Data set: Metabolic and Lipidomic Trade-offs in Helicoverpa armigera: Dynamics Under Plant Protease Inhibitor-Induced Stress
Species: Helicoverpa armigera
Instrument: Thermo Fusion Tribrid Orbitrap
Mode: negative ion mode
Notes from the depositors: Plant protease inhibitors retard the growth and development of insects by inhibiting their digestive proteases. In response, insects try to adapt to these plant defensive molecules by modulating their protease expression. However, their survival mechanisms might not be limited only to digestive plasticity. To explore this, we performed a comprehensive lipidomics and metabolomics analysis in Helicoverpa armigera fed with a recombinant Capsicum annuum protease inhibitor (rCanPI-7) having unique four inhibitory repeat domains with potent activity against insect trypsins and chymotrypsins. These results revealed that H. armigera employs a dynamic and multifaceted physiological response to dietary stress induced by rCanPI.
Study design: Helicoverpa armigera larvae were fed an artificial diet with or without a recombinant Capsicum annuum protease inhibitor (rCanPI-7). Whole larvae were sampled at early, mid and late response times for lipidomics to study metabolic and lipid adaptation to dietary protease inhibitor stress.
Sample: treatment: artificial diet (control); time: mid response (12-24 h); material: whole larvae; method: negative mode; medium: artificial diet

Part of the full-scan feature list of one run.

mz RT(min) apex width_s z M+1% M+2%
793.280 4.96 1.9e4 16 1 40 -
1141.712 4.96 1.8e4 16 1 82 -
754.340 4.96 1.6e4 13 1 58 -
543.178 4.96 1.3e4 23 - - -
299.223 4.96 1.2e4 22 - - -
655.390 4.96 1.1e4 14 - - -
626.346 4.96 9.8e3 12 - - -
701.382 4.96 9.8e3 16 - - -
339.215 4.99 5.5e4 23 1 19 -
723.410 4.99 4.3e4 16 1 49 -
763.204 4.99 3.8e4 15 1 38 -
949.606 4.99 3.4e4 13 1 55 -
471.243 4.99 3.3e4 18 1 23 -
725.439 4.99 2.5e4 18 1 50 -
719.523 4.99 2.2e4 27 - - -
328.127 4.99 2.2e4 16 - - -
963.426 4.99 2.0e4 13 1 59 -
779.451 4.99 1.9e4 11 1 47 -
515.897 4.99 1.6e4 187 - - -
883.632 4.99 1.5e4 11 1 62 -
737.347 4.99 1.1e4 16 - - -
552.335 4.99 1.1e4 13 - - -
489.278 4.99 1.1e4 18 - - -
1121.583 4.99 1.1e4 11 1 89 -
752.439 4.99 9.3e3 14 - - -
677.404 4.99 9.2e3 14 - - -
746.804 4.99 9.2e3 52 - - -
603.427 4.99 8.5e3 50 - - -
345.104 4.99 8.4e3 24 - - -
671.269 5.02 7.3e4 13 1 39 33
538.334 5.02 4.4e4 13 1 38 -
795.437 5.02 2.7e4 11 1 45 -
553.271 5.02 2.2e4 18 1 48 -
775.306 5.02 2.0e4 13 - - -
393.894 5.02 1.7e4 197 - - -
653.428 5.02 1.4e4 15 - - -
447.297 5.02 1.4e4 11 - - -
346.101 5.02 1.3e4 13 - - -
591.318 5.02 1.3e4 11 - - -
395.115 5.02 1.2e4 13 - - -
559.343 5.02 1.0e4 13 - - -
466.874 5.02 8.3e3 81 - - -
472.365 5.05 6.0e4 16 1 28 -
328.135 5.05 5.1e4 24 - - -
361.164 5.05 4.2e4 18 1 20 -
356.130 5.05 3.2e4 27 - - -
353.130 5.05 2.7e4 20 - - -
466.303 5.05 2.3e4 9 - - -
325.133 5.05 2.2e4 15 - - -
283.264 5.05 2.2e4 25 - - -
430.928 5.05 2.1e4 222 - - -
434.305 5.05 1.4e4 11 - - -
608.340 5.05 1.1e4 15 - - -
676.328 5.05 1.0e4 7 - - -
452.872 5.05 9.8e3 149 - - -
362.941 5.08 3.8e4 201 - - -
343.122 5.08 2.6e4 20 - - -
563.290 5.08 2.0e4 13 - - -
446.289 5.08 1.7e4 11 - - -
327.291 5.08 1.3e4 18 - - -
540.352 5.08 1.0e4 16 - - -
541.205 5.08 8.7e3 18 - - -
292.987 5.08 8.5e3 57 - - -
592.837 5.08 8.5e3 32 - - -
594.378 5.11 3.5e4 18 1 30 -
227.202 5.11 1.6e4 22 - - -
300.902 5.11 1.4e4 111 - - -
370.296 5.14 3.3e4 15 - - -
607.459 5.14 2.6e4 101 - - -
360.268 5.14 2.1e4 16 - - -
464.879 5.14 1.6e4 203 - - -
481.263 5.14 9.4e3 15 - - -
312.885 5.14 8.1e3 89 - - -
349.242 5.17 9.8e3 18 - - -
548.297 5.20 4.9e4 18 1 33 -
616.285 5.20 3.5e4 16 1 27 -
538.269 5.20 8.6e3 13 - - -
840.313 5.23 2.0e4 18 - - -
352.286 5.23 1.8e4 14 - - -
752.260 5.23 1.7e4 18 - - -
820.247 5.23 1.6e4 20 - - -
640.371 5.23 1.5e4 14 - - -
908.300 5.23 1.4e4 14 - - -
419.302 5.23 8.3e3 11 - - -
1024.210 5.23 8.1e3 11 - - -
613.352 5.26 5.4e4 13 1 30 32
636.350 5.26 5.2e4 14 1 32 -
704.338 5.26 3.3e4 16 1 34 -
684.273 5.26 2.1e4 16 1 29 -
691.370 5.26 2.0e4 16 1 38 -
888.235 5.26 1.1e4 20 - - -
429.301 5.26 1.0e4 16 - - -
976.287 5.26 8.2e3 16 - - -
772.325 5.29 2.2e4 16 1 51 -
494.289 5.29 9.3e3 11 - - -
428.187 5.32 1.2e4 14 - - -
574.849 5.32 1.1e4 104 - - -
699.336 5.35 5.8e4 14 1 47 -
539.353 5.35 2.3e4 16 - - -
365.231 5.35 1.9e4 20 - - -
474.193 5.35 1.9e4 11 - - -
433.218 5.35 8.2e3 21 - - -
602.349 5.38 2.7e4 14 1 31 -
568.841 5.38 2.3e4 59 - - -
667.266 5.38 1.7e4 14 - - -
506.861 5.41 1.4e4 108 - - -
506.325 5.44 3.0e4 18 1 25 -
469.913 5.44 2.8e4 104 - - -
508.341 5.44 2.2e4 21 - - -
496.949 5.44 1.1e4 98 - - -
656.813 5.44 9.2e3 20 - - -
398.140 5.44 9.0e3 12 - - -
436.877 5.47 3.5e4 115 - - -
572.852 5.47 3.5e4 111 - - -
640.840 5.47 2.7e4 101 - - -
648.853 5.47 2.4e4 50 - - -
636.829 5.47 2.0e4 57 - - -
564.937 5.47 1.1e4 52 - - -
459.884 5.47 9.1e3 34 - - -
537.901 5.50 2.2e4 103 - - -
716.841 5.50 1.5e4 52 - - -
428.962 5.50 1.3e4 78 - - -
689.355 5.50 8.1e3 12 - - -
409.296 5.53 2.2e4 16 - - -
498.916 5.53 1.9e4 224 - - -
776.815 5.53 1.7e4 32 - - -
730.816 5.53 1.1e4 28 - - -
673.876 5.53 1.0e4 41 - - -
668.841 5.53 1.0e4 102 - - -
463.896 5.53 1.0e4 106 - - -
360.974 5.53 9.8e3 57 - - -
684.834 5.53 9.6e3 68 - - -
743.438 5.56 1.9e4 11 - - -
532.866 5.56 1.6e4 178 - - -
526.867 5.56 1.6e4 75 - - -
353.143 5.56 1.5e4 23 - - -
398.887 5.56 1.1e4 162 - - -
642.837 5.56 1.0e4 109 - - -
402.885 5.56 9.7e3 92 - - -
876.822 5.56 9.6e3 39 - - -
657.402 5.56 8.9e3 11 - - -
604.872 5.59 5.2e4 205 - - -
463.289 5.59 5.0e4 18 1 31 -
714.844 5.59 4.9e4 47 - - -
260.874 5.59 3.6e4 168 - - -
253.217 5.59 2.2e4 16 - - -
282.856 5.59 2.2e4 165 - - -
690.781 5.59 1.8e4 141 - - -
445.190 5.59 1.7e4 18 - - -
600.854 5.59 1.5e4 50 - - -
634.891 5.59 1.3e4 48 - - -
678.155 5.59 1.1e4 12 - - -
583.495 5.59 1.1e4 12 - - -
610.478 5.59 1.0e4 41 - - -
295.183 5.59 1.0e4 34 - - -
521.996 5.59 8.7e3 77 - - -
542.180 5.59 8.6e3 30 - - -
613.133 5.59 8.4e3 16 - - -
548.859 5.59 8.4e3 134 - - -
718.856 5.62 6.7e4 55 1 14 -
672.860 5.62 4.3e4 36 - - -
786.844 5.62 4.2e4 28 - - -
782.832 5.62 3.2e4 50 - - -
740.847 5.62 2.8e4 28 - - -
666.842 5.62 2.7e4 106 - - -
708.827 5.62 2.6e4 96 - - -
526.876 5.62 2.3e4 142 - - -
566.903 5.62 1.9e4 190 - - -
662.829 5.62 1.4e4 81 - - -
758.768 5.62 1.2e4 43 - - -
814.792 5.62 1.0e4 18 - - -
269.140 5.62 9.2e3 61 - - -
826.756 5.62 8.9e3 39 - - -
616.776 5.62 8.5e3 105 - - -
792.861 5.65 5.5e4 30 1 15 -
734.830 5.65 2.0e4 28 - - -
512.360 5.65 1.9e4 12 - - -
667.533 5.65 1.8e4 23 - - -
808.834 5.65 1.7e4 25 - - -
802.817 5.65 1.3e4 36 - - -
772.803 5.65 1.3e4 30 - - -
495.315 5.65 1.1e4 25 - - -
616.846 5.65 1.1e4 98 - - -
870.805 5.65 9.3e3 30 - - -
728.813 5.65 8.2e3 20 - - -
860.848 5.68 2.6e4 30 1 22 -
854.831 5.68 2.4e4 25 - - -
460.305 5.68 2.4e4 18 1 27 -
500.208 5.68 2.1e4 12 - - -
665.317 5.68 1.9e4 9 1 48 -
375.185 5.68 1.5e4 20 - - -
784.829 5.68 1.2e4 28 - - -
928.836 5.68 1.2e4 25 - - -
568.196 5.68 1.1e4 16 - - -
715.848 5.68 8.6e3 28 - - -
587.300 5.71 3.3e4 16 - - -
850.819 5.71 2.0e4 28 - - -
589.297 5.71 1.5e4 14 - - -
702.878 5.71 1.3e4 28 - - -
989.271 5.71 1.0e4 9 - - -
